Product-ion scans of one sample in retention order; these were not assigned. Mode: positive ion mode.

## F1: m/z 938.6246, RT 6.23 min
199.1692 100
938.6270 32
89.0602 19
133.0859 17
921.6013 8
177.1119 7
87.0445 4
243.1956 3
331.2485 3
175.0977 2

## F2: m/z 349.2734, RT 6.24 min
331.2629 100
303.2679 17
349.2733 13
171.1378 3

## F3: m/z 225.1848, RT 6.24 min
95.0860 100
109.1015 77
189.1637 74
81.0705 74
207.1743 70
123.1170 52
179.1794 47
97.1016 36
83.0861 26
133.1012 23
137.0961 17
107.0859 16
119.0858 14
225.1847 13
121.1014 11
137.1325 10
147.1167 9
93.0703 9
135.1169 7
149.1324 5
161.1326 5
111.1171 5

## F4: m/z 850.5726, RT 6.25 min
199.1692 100
850.5723 26
89.0602 17
133.0859 15
833.5464 6
177.1120 6
87.0445 3
331.2473 3
243.1953 2

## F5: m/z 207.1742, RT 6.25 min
207.1743 100
189.1636 55
95.0859 18
133.1012 14
81.0704 11
109.1014 11
107.0858 10
121.1013 10
119.0857 9
137.0961 9
147.1167 7
123.1170 7
83.0861 6
97.1016 5
135.1168 5
93.0703 5
149.1325 4
161.1324 4
151.1118 4
105.0702 3
91.0546 3
125.0963 2

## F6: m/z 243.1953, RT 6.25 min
207.1742 100
189.1636 81
95.0859 62
179.1793 56
109.1014 54
81.0704 45
123.1169 42
97.1016 27
83.0861 21
133.1012 16
137.0961 15
225.1847 14
107.0858 11
119.0857 10
121.1013 10
147.1167 8
137.1324 7
161.1323 6
135.1168 5
149.1324 5
151.1117 5
93.0703 5

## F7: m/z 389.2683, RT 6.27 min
371.2577 100
325.2521 68
353.2469 21
389.2667 17
147.1168 11
335.2368 8
307.2419 5
145.1012 5
165.1272 3
213.1636 2

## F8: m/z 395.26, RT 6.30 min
199.1691 100
89.0602 28
133.0859 26
177.1120 8
200.1724 7
201.1752 5
87.0446 4
155.0700 3
95.0859 3
155.1429 3
85.1017 2
81.0705 2

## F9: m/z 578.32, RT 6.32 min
201.1637 100
501.2689 17
145.1012 10
261.1847 10
95.0860 5
159.1168 5
441.2473 4
131.0856 3
107.0858 3
119.0857 3
117.0702 2
321.2061 2

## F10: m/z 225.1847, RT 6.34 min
95.0860 100
81.0705 75
109.1015 74
189.1637 73
207.1743 69
179.1793 50
123.1170 48
97.1016 37
83.0861 27
133.1012 22
137.0961 20
225.1845 15
107.0859 13
119.0857 12
121.1013 12
147.1170 9
93.0703 9
137.1325 8
165.1640 7
151.1115 7
161.1321 6
135.1164 6

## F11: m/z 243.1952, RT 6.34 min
207.1742 100
189.1636 82
95.0859 72
109.1015 63
179.1793 54
123.1169 44
81.0704 42
97.1016 29
83.0860 23
225.1846 18
183.1743 16
133.1012 15
137.0961 14
165.1637 14
121.1013 11
119.0858 10
107.0857 10
147.1167 8
137.1325 8
135.1170 6
161.1323 5
93.0703 5

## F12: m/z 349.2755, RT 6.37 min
331.2627 100
199.1691 42
303.2677 11
349.2734 7
191.1428 3

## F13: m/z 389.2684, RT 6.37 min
371.2576 100
325.2522 69
389.2662 31
353.2470 23
147.1167 13
335.2365 9
307.2415 6
145.1011 5
199.1690 4
165.1274 4
213.1637 3
161.1328 2
229.1578 2

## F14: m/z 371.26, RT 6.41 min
325.2522 100
353.2470 44
121.0628 43
335.2364 26
147.1145 25
307.2417 11
145.0989 10
133.0837 10
89.0583 8
147.0782 8
161.1322 5
165.1252 5
161.0959 5
199.1481 5
219.1741 4
201.1637 4
173.0958 4
213.1639 4
95.0840 4
159.1147 3
243.1364 3
121.0992 3

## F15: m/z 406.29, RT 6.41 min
371.2577 100
389.2680 49
325.2522 35
353.2468 12
199.1691 6
335.2357 4
147.1168 3
149.1325 3
307.2415 2
324.2901 2

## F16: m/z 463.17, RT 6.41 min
440.1548 100
458.1656 45
435.1497 36
417.1387 23
422.1429 10
397.1127 9
399.1289 3
89.0602 3
133.0859 2
199.1691 2

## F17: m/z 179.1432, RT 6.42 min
179.1429 100
161.1323 77
95.0859 33
135.1167 21
119.0857 20
81.0704 18
133.1012 16
105.0702 11
121.1014 11
109.1014 9
93.0704 8
107.0859 7
91.0546 5
123.1170 4
79.0547 4
123.0804 4
137.1324 3
109.0649 2
97.0651 2
83.0497 2
137.0962 2
155.9747 2

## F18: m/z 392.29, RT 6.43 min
149.0233 100
150.0267 48
167.0339 27
374.2766 13
168.0372 13
356.2659 12
310.2607 8
199.1691 5
338.2567 4
392.2857 3
328.2720 3

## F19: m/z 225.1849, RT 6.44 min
197.1900 100
95.0860 31
81.0704 23
109.1015 22
189.1636 17
123.1170 15
207.1742 15
97.1016 11
179.1794 10
83.0861 9
133.1012 7
225.1844 4
119.0858 4
137.0960 4
107.0858 4
147.1168 3
137.1326 3
121.1014 3
111.1169 3
85.1018 2
165.1639 2
151.1116 2

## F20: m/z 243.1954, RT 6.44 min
197.1899 100
225.1848 38
189.1637 38
207.1743 36
109.1015 24
95.0860 24
81.0704 17
123.1170 17
179.1794 16
97.1016 13
83.0861 9
133.1013 8
137.0961 7
165.1635 5
119.0859 5
121.1015 5
183.1746 4
147.1167 4
107.0860 4
137.1324 4
161.1324 3
111.1169 3

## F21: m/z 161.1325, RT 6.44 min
161.1324 100
119.0857 49
133.1012 37
105.0702 26
91.0547 15
81.0704 6
93.0702 5
95.0861 4
117.0705 3
79.0547 3
159.1161 1

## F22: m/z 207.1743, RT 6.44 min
207.1743 100
189.1637 55
95.0860 17
133.1014 14
109.1014 13
81.0705 11
119.0855 10
147.1168 9
107.0859 9
121.1014 9
137.0963 7
161.1326 7
83.0861 6
93.0705 6
149.1322 6
97.1016 5
123.1171 5
115.9643 4
163.1484 4
135.1169 3
151.1117 2
79.0546 2

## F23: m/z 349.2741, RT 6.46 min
331.2627 100
199.1692 39
303.2682 9
349.2736 8
95.0859 3
152.1516 2
272.1938 2

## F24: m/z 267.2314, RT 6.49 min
267.2317 100
95.0860 86
109.1014 67
135.1167 65
98.9845 62
81.0705 62
149.1324 59
249.2211 41
121.1013 36
123.1170 31
133.1012 31
203.1792 30
83.0861 25
107.0859 22
93.0704 21
97.1015 21
207.1742 19
147.1166 18
119.0855 18
231.2102 18
175.1483 16
87.0447 15

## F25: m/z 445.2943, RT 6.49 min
271.2053 100
445.2941 59
253.1948 31
427.2829 9
157.1015 6
399.2873 5
121.1013 4
159.1170 3
147.1168 3
107.0859 3
175.1117 3
99.0445 3
109.1016 2
171.1172 2
145.1012 2
409.2707 2
133.1013 2

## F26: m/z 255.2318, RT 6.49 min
219.2105 100
237.2210 65
135.1168 49
149.1325 48
83.0860 41
97.1016 40
95.0859 37
163.1479 34
121.1013 34
81.0705 34
153.1274 29
109.1016 28
85.1018 25
139.1116 25
125.0964 24
97.0653 23
123.1171 23
167.1427 19
107.0858 19
111.0806 16
177.1638 15
93.0703 14

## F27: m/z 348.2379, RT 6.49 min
151.1481 100
271.1902 73
95.0860 60
211.1692 39
109.1014 20
81.0704 16
193.1586 2

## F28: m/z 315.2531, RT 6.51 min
279.2316 100
141.1273 69
121.1014 41
297.2421 28
233.2262 27
251.2368 25
255.2317 21
81.0704 15
123.1169 15
97.1016 14
111.1171 13
261.2210 12
95.0860 10
253.2525 9
125.1327 9
181.1948 8
159.1377 7
135.1168 6
123.0806 6
243.2107 5
195.1741 5
119.0858 5

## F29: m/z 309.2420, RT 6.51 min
95.0860 100
81.0705 81
109.1015 49
93.0703 49
107.0858 44
291.1955 42
121.1014 40
135.1168 39
79.0548 27
193.1223 23
309.2389 21
149.1324 19
83.0861 14
123.1169 13
249.2219 11
91.0546 11
97.1016 9
133.1011 9
105.0704 9
147.1166 7
119.0856 6
97.0653 6

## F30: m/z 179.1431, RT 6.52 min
179.1430 100
161.1324 76
95.0859 29
119.0858 22
81.0705 22
135.1169 18
133.1013 15
109.1015 12
121.1015 11
93.0704 9
105.0702 9
107.0858 7
155.9750 5
91.0547 5
79.0549 4
97.0651 3
137.1327 2
123.1171 2
123.0803 2
83.0498 2
85.0652 2
137.0970 2

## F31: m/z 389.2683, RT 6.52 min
371.2578 100
325.2524 75
353.2474 25
389.2681 14
147.1167 13
335.2368 10
307.2419 7
145.1012 5
89.0603 5
165.1274 4
133.0861 3
213.1639 3
161.1326 2
211.1485 2

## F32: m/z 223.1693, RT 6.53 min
223.1692 100
95.0860 93
109.1015 81
163.1481 57
205.1587 55
187.1481 54
81.0705 46
121.1014 39
107.0859 32
149.0963 23
123.1169 21
93.0703 19
145.1013 13
135.0803 13
167.1065 12
135.1168 11
153.0907 10
177.1639 10
131.0858 10
181.1225 9
79.0548 8
205.1947 8

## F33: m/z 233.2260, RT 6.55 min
233.2261 100
121.1013 55
135.1169 41
95.0860 30
81.0705 28
109.1015 16
149.1326 16
107.0858 13
93.0704 11
123.1171 11
137.1324 10
151.1480 8
215.1791 7
163.1478 6
79.0549 5
97.1016 4
83.0862 4
177.1638 4
191.1799 3
133.1011 2
111.1169 2
145.1011 2

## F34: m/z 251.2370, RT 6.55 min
251.2368 100
121.1014 72
95.0860 70
135.1169 62
81.0704 55
233.2260 52
109.1015 45
123.1169 31
191.1794 31
137.1324 25
233.1904 24
107.0860 21
149.1325 21
97.1016 17
93.0704 17
215.1796 16
83.0860 16
151.1481 12
79.0547 11
205.1952 11
111.1174 11
97.0653 9

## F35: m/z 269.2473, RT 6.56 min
121.1013 100
135.1169 89
95.0860 79
81.0704 65
205.1950 53
269.2473 53
87.0446 52
109.1015 50
251.2004 44
233.1898 43
233.2262 43
191.1794 35
123.1170 35
149.1325 33
107.0858 27
101.0601 24
215.1794 24
93.0704 23
97.1016 21
83.0861 20
137.1325 20
209.1899 19

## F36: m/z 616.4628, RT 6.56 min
89.0602 100
133.0860 87
616.4628 67
599.4362 46
177.1120 35
459.2796 22
85.1017 19
221.1383 12
87.0446 8
273.2420 8
141.1637 7
117.0912 6
229.2160 4
131.0703 4
283.1747 4
415.2537 4
265.1642 3
99.1174 3
239.1490 3
175.0968 3
327.2008 3
371.2266 3

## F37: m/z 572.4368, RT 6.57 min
89.0602 100
133.0860 92
572.4363 53
555.4099 51
177.1120 37
415.2534 34
85.1017 18
221.1382 11
141.1637 8
273.2420 7
87.0446 7
117.0913 6
283.1746 5
327.2005 5
371.2276 5
99.1172 4
229.2165 4
131.0704 4
239.1486 3
265.1640 3
309.1905 2
175.0968 2

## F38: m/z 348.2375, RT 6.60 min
151.1481 100
271.1901 63
95.0860 58
211.1692 26
109.1015 19
81.0705 13
169.1589 2

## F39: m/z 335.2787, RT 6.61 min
195.1226 100
89.0602 64
133.0860 43
335.2786 14
85.1017 11
177.1120 10
151.0964 8
107.0706 7

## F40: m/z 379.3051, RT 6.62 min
89.0602 100
133.0860 89
239.1487 87
379.3049 23
85.1017 18
177.1121 14
151.0965 8
195.1226 6
99.1174 2
229.2164 2
107.0705 2
141.1636 2

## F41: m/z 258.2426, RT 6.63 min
258.2426 100
230.2477 48
240.2319 18
212.2371 3

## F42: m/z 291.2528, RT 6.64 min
89.0602 100
151.0964 79
133.0860 26
85.1017 20
107.0706 6
291.2532 4

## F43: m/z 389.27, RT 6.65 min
371.2578 100
325.2523 69
353.2471 23
147.1167 11
389.2685 10
335.2367 9
307.2419 5
145.1012 5
165.1272 3
213.1637 3
211.1482 2
161.1324 2

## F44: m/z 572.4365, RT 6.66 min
89.0602 100
133.0860 86
555.4099 60
572.4365 59
177.1121 38
415.2536 25
85.1017 20
273.2420 12
229.2161 12
221.1384 10
117.0912 9
87.0445 7
141.1637 6
327.2018 5
265.1642 4
185.1897 4
283.1749 4
99.1173 4
131.0705 4
161.1171 3
175.0967 3
309.1905 3

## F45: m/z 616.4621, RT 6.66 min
89.0602 100
133.0860 78
616.4628 62
599.4360 45
177.1120 36
85.1017 19
459.2797 17
221.1382 11
87.0446 10
229.2159 10
273.2421 9
117.0912 9
141.1637 6
95.0858 5
283.1752 5
99.1171 4
419.2614 4
131.0703 4
175.0960 3
185.1898 3
265.1643 3
161.1172 3

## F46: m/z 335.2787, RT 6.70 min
89.0602 100
195.1226 72
133.0860 57
335.2787 44
85.1017 19
177.1122 15
151.0963 7
107.0707 7
229.2164 6
185.1903 4
99.1171 3
83.0859 3
141.1637 3

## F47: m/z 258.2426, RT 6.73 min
258.2425 100
230.2476 91
240.2319 34
212.2366 3

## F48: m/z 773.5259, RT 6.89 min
227.2003 100
89.0602 14
133.0859 13
177.1120 5
271.2264 3

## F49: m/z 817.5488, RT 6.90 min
227.2003 100
89.0602 15
133.0859 14
177.1120 5
271.2265 3
87.0445 2
359.2789 2

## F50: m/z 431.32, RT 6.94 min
227.2003 100
271.2053 55
413.3045 35
89.0602 29
431.3147 28
133.0859 23
253.1947 16
177.1121 9
355.2629 7
87.0446 5
228.2034 5
95.0858 3
109.1016 3
157.1013 3
121.1012 2

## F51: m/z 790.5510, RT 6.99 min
227.2004 100
790.5514 23
89.0602 15
133.0859 14
773.5257 7
177.1120 5
271.2264 3
359.2794 3

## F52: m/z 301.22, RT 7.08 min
205.1223 100
219.1378 90
301.2159 61
231.1378 32
245.1536 8
95.0859 4
81.0705 4
259.1701 4
83.0861 4
163.0757 3
121.1013 3
97.1017 3
209.1897 3
135.1168 2
217.1223 2
269.1905 2
109.1017 2

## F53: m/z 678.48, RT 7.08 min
678.4841 100
133.0860 92
89.0602 91
661.4519 61
291.2315 47
177.1120 38
87.0446 22
247.2053 22
85.1017 15
335.2575 14
131.0703 13
165.0909 13
175.0966 10
121.0650 10
221.1376 8
147.0804 7
535.3103 6
191.1065 6
273.2211 5
209.1169 5
317.2472 5
283.1745 4

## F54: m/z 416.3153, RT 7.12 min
357.2786 100
375.2890 30
339.2679 27
135.1168 8
161.1324 7
321.2574 6
147.1167 5
175.1481 4
149.1324 4
121.1012 3
229.1587 3
195.1378 3
215.1793 3
243.2101 3
201.1636 2
189.1637 2
207.1380 2
181.1221 2
247.1694 2
275.2004 2

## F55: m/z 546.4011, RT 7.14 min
529.3730 100
133.0860 68
89.0602 65
546.4006 48
291.2315 38
403.2322 38
177.1121 25
247.2054 19
165.0910 19
121.0650 18
335.2578 14
209.1171 14
85.1017 13
87.0446 8
147.0804 6
221.1380 6
315.1799 5
359.2065 4
211.1328 4
191.1069 3
131.0705 3
289.2499 3

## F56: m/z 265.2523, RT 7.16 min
265.2522 100
247.2417 45
135.1168 16
95.0859 16
97.1016 16
83.0860 14
149.1324 13
121.1013 13
81.0704 12
109.1014 12
111.1171 9
163.1480 8
123.1169 8
177.1637 6
165.1637 5
137.1325 5
107.0859 5
191.1794 4
151.1481 4
93.0704 4
97.0651 3
125.1325 3

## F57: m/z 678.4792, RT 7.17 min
678.4842 100
89.0602 93
133.0860 93
661.4515 66
291.2315 49
177.1121 38
247.2054 22
87.0446 21
131.0703 16
335.2575 14
85.1017 14
165.0909 12
221.1380 11
121.0650 10
535.3118 9
147.0803 8
175.0965 8
149.0961 6
209.1171 6
273.2208 5
235.1332 5
317.2473 5

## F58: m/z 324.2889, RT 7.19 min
265.2522 100
247.2418 71
283.2628 58
324.2898 43
149.1324 23
85.1017 22
135.1168 22
95.0859 21
163.1480 20
97.1016 18
139.1117 17
81.0704 17
153.1273 17
83.0861 16
121.1013 15
167.1429 15
109.1014 14
177.1636 13
125.0961 13
181.1585 12
123.1170 10
191.1793 10

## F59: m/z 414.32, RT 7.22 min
271.1537 100
397.2946 34
165.0910 19
89.0602 16
121.0649 15
133.0860 12
209.1169 7
85.1018 6
396.3441 5
132.1018 5
177.1122 4
291.2318 3
86.0970 3
183.1015 2

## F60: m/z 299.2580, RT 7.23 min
299.2579 100
95.0860 46
97.1016 37
109.1015 32
83.0861 28
263.2367 26
123.1170 21
81.0705 21
111.1171 20
245.2265 18
179.1793 17
281.2478 16
99.0809 13
253.2529 12
149.1326 9
125.1325 9
137.1325 7
163.1484 7
235.2419 7
135.1167 7
121.1014 6
161.1325 6

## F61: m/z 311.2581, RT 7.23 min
95.0860 100
81.0705 81
109.1015 46
121.1014 41
135.1169 34
123.1170 22
83.0861 20
97.1016 18
233.2262 15
137.1325 15
251.2366 14
107.0860 13
149.1325 13
93.0704 12
151.1482 8
111.1171 8
79.0548 7
163.1480 5
293.2722 4
97.0653 4
311.2578 4
177.1635 3

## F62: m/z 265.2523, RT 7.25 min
265.2523 100
247.2418 40
135.1168 16
95.0860 16
149.1324 14
97.1016 14
83.0861 14
121.1014 12
109.1014 12
81.0704 11
111.1171 9
163.1483 8
177.1636 7
123.1171 6
107.0859 5
165.1635 5
191.1791 5
137.1325 4
151.1481 3
93.0704 3
125.1322 3
111.0808 3

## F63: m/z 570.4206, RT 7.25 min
227.2003 100
570.4207 10
553.3936 10
89.0602 7
133.0859 6
177.1121 2

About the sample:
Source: Homo sapiens
Instrument: Q Exactive
This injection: material: feces; method: Q Exactive
Data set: AMG SeedGrant
MassIVE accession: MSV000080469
